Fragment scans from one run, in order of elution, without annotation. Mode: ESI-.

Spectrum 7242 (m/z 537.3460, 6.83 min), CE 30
79.9571 25
80.9650 37
96.9598 27
100.9338 31
116.9283 20
127.9241 106
152.9956 29
178.8841 35
196.8947 48
237.2224 29
255.2321 27
280.2635 50
309.2805 53
433.2618 999
434.2630 54
455.3138 26

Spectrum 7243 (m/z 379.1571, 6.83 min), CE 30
82.9441 213
84.9384 88
85.9386 71
86.9369 98
97.9310 66
98.9389 238
99.9256 168
100.9253 144
100.9331 102
101.9234 162
101.9326 86
102.9314 115
114.9338 999
116.9283 320
117.9285 339
118.9258 323
319.1562 137
319.1930 96
324.0866 20
335.3306 88
336.1665 33
337.1645 145
337.2023 350
345.1389 146
363.1424 221

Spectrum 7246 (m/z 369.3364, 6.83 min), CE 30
323.3309 108
369.3359 999

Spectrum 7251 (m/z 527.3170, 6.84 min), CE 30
80.9651 50
100.9334 43
433.2619 999
434.2636 35
453.3946 30

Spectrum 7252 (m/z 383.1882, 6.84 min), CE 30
84.9386 211
85.9387 200
86.9369 198
86.9428 29
99.9258 79
100.9257 64
100.9333 358
101.9238 63
101.9335 182
102.9315 221
116.9283 893
117.9284 848
118.9257 861
313.2061 30
321.1869 35
322.1892 44
323.1905 337
338.3492 36
339.1967 78
340.2002 95
341.2012 999
367.1808 203

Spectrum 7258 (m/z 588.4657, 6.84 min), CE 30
336.2210 18
350.2363 17
588.4643 999

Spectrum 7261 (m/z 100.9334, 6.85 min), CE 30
99.9257 9
100.9333 999

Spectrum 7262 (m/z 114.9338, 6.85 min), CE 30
97.9310 19
99.9256 42
114.9338 999

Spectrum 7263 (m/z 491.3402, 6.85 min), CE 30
433.2612 22
434.2638 214
435.2613 999
436.2622 28

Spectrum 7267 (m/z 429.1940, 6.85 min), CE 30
100.9333 999
116.9283 36
154.9438 32
172.9544 79

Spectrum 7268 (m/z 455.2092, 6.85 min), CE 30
71.0137 82
99.9260 24
100.9334 907
101.9336 25
110.9540 44
116.9283 719
126.9490 27
128.9646 31
144.9595 21
154.9438 755
172.9543 999
227.2009 65
281.2479 64
365.1770 46
381.1741 56
408.2803 22
411.3252 39

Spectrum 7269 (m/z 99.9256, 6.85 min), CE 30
83.9310 26
99.9256 999

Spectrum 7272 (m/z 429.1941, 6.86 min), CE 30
100.9333 999
101.9335 442
116.9285 31
154.9437 28
172.9545 63
173.9553 40
382.1741 22

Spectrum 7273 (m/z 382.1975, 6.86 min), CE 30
82.9441 37
84.9386 224
98.9390 41
99.9257 81
100.9334 237
114.9339 191
116.9283 999
320.1997 22
321.1884 148
335.3313 36
338.2096 56
339.1986 407
365.1780 75
382.1996 397

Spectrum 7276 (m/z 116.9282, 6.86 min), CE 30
99.9256 15
116.9283 999

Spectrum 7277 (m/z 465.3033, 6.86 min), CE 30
96.9599 71
465.3028 999

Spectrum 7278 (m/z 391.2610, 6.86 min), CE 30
80.9653 737
96.9600 471
100.9334 800
144.9229 240
158.9391 691
173.8622 213
200.8586 320
202.9283 999
255.2327 896
309.1898 270
353.3071 328
355.3202 338

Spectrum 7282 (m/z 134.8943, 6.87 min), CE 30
117.9179 10
134.8943 999

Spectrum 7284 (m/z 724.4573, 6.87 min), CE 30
116.9284 71
117.9287 20
139.9566 29
157.9673 719
158.9682 25
181.9672 37
199.9781 56
211.9781 44
255.2324 999
256.2349 30
339.1617 25
340.1703 70
355.1570 57
358.1807 299
359.1836 27
384.1970 94
395.1884 33
396.1960 152
408.1952 82
412.1909 150
414.2067 227
438.2065 108
467.2084 23
468.2177 59
651.4282 614
652.4312 68
678.6089 44
724.4566 686

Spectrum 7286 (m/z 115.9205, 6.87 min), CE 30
99.9256 35
115.9204 999

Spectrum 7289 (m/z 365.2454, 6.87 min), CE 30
135.9765 402
180.8899 550
285.0395 833
306.0066 442
312.0320 424
327.2906 999
335.1447 447
356.1428 469

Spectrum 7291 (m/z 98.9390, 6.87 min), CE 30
97.9311 12
98.9389 999

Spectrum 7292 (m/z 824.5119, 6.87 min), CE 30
89.0240 5
382.3303 9
496.2715 22
824.5108 999

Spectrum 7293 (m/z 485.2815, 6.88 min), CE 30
53.9212 40
100.9334 24
116.9285 21
157.9682 9
382.2469 5
405.2099 9
485.2813 999

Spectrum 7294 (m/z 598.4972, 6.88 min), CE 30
116.9291 58
148.9970 41
152.9953 59
159.2072 43
267.2323 94
296.2590 84
310.2758 206
423.2123 67
450.4378 37
455.7510 38
504.4749 59
522.4919 80
552.4982 999

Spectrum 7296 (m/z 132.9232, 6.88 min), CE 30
100.9334 215
115.9204 999
116.9204 28
132.9231 437

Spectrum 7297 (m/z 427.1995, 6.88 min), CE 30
75.0086 20
98.9389 999
100.9334 369
114.9340 34
152.9495 25
164.0713 59
170.9598 83

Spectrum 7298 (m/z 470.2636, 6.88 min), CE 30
100.9334 999
101.9335 290
157.9673 54
185.9622 36
241.2171 22
358.1793 26
381.2087 32
414.2051 41
425.1992 35

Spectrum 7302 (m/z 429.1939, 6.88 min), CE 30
100.9334 999
101.9335 693
102.9313 545
116.9283 27
118.9272 20
155.9449 22
172.9537 46
173.9553 53
174.9533 52
337.1675 40
339.1828 51
383.1752 30
385.1870 31

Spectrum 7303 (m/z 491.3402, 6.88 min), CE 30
434.2639 213
435.2614 999
436.2632 35

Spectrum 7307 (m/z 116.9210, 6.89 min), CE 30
99.9256 999

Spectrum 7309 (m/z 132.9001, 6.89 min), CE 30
100.9334 225
115.9204 999
116.9203 29
132.9002 194

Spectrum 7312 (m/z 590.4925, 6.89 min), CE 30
80.9654 51
94.9331 40
100.9331 41
112.0502 32
116.8996 36
116.9284 153
192.9949 31
196.1520 34
211.1335 999
223.2237 31
265.0222 31
270.9017 30
275.0408 103
443.3424 40
461.3636 167
491.3714 69
517.1931 425
518.1918 116
534.1939 279
535.1952 74
555.4315 79
556.4933 50
573.2641 265
573.4498 680
574.2583 85

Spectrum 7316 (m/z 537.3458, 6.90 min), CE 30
80.9649 23
100.9334 36
127.9245 35
280.2633 31
433.2621 999
434.2637 60

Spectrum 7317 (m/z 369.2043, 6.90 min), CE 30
323.3309 999

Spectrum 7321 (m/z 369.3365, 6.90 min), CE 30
323.3311 112
369.3359 999

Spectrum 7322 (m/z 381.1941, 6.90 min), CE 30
82.9441 51
98.9389 54
114.9338 228
276.1513 56
277.1482 82
319.1957 34
333.2286 49
334.2299 333
335.2271 999
335.3280 25
337.2060 81
381.1947 610

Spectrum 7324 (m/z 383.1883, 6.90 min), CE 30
63.0451 34
84.9384 242
85.9387 168
86.9369 254
99.9256 74
100.9257 86
100.9335 341
101.9244 81
101.9335 184
102.9314 294
116.9283 960
117.9285 929
118.9257 923
134.8797 41
153.0289 36
313.2091 81
323.1909 339
339.1952 60
340.2003 109
341.2011 999
350.7346 38
367.1805 258

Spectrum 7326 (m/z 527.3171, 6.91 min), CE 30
100.9331 37
198.8635 56
433.2618 999
434.2644 54

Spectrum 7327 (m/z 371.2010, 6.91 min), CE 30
63.9364 43
100.9335 155
288.7635 41
323.3308 64
324.3347 999
325.3377 208

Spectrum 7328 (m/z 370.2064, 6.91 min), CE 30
323.3310 999
324.3346 359
370.2099 49

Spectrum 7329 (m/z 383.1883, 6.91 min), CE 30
69.0144 46
84.9385 236
85.9388 215
86.9368 204
99.9259 72
100.9258 100
100.9335 349
101.9252 80
101.9337 169
102.9311 258
116.9284 836
117.9283 876
118.9256 960
152.1535 42
179.9963 48
321.1873 46
323.1912 357
333.8409 46
339.1904 59
340.2008 122
341.2013 999
367.1807 296

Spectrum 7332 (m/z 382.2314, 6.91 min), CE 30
84.9385 186
99.9255 65
100.9334 221
114.9338 78
116.9283 999
277.1484 32
278.1492 67
321.1875 140
334.2283 65
335.2281 144
336.2287 901
338.2107 29
339.1986 380
365.1787 71

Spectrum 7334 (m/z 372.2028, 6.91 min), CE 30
58.0699 987
166.2091 899
281.2569 894
325.3432 994
336.8852 970
367.9469 999

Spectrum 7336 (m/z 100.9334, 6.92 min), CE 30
99.9253 11
100.9333 999

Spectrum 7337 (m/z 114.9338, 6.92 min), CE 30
97.9309 18
99.9256 101
114.9338 999

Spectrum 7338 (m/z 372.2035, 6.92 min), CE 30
51.9960 704
215.2161 999

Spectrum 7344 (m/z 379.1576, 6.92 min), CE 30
275.1498 85
333.2278 999

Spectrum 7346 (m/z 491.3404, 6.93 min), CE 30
434.2639 202
435.2606 999
436.2624 35

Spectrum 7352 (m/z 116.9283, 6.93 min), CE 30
99.9257 13
116.9284 999

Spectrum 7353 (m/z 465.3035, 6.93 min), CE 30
96.9599 76
465.3026 999

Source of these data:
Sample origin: Mus musculus
MS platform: Thermo Orbitrap Exploris 120
Run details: strain: C57BL/6J; dose: 24 mg/kg; extract: 80% methanol-water; treatment: sodium fluoride (gavage); time: 8 weeks; material: ileal contents
Dataset: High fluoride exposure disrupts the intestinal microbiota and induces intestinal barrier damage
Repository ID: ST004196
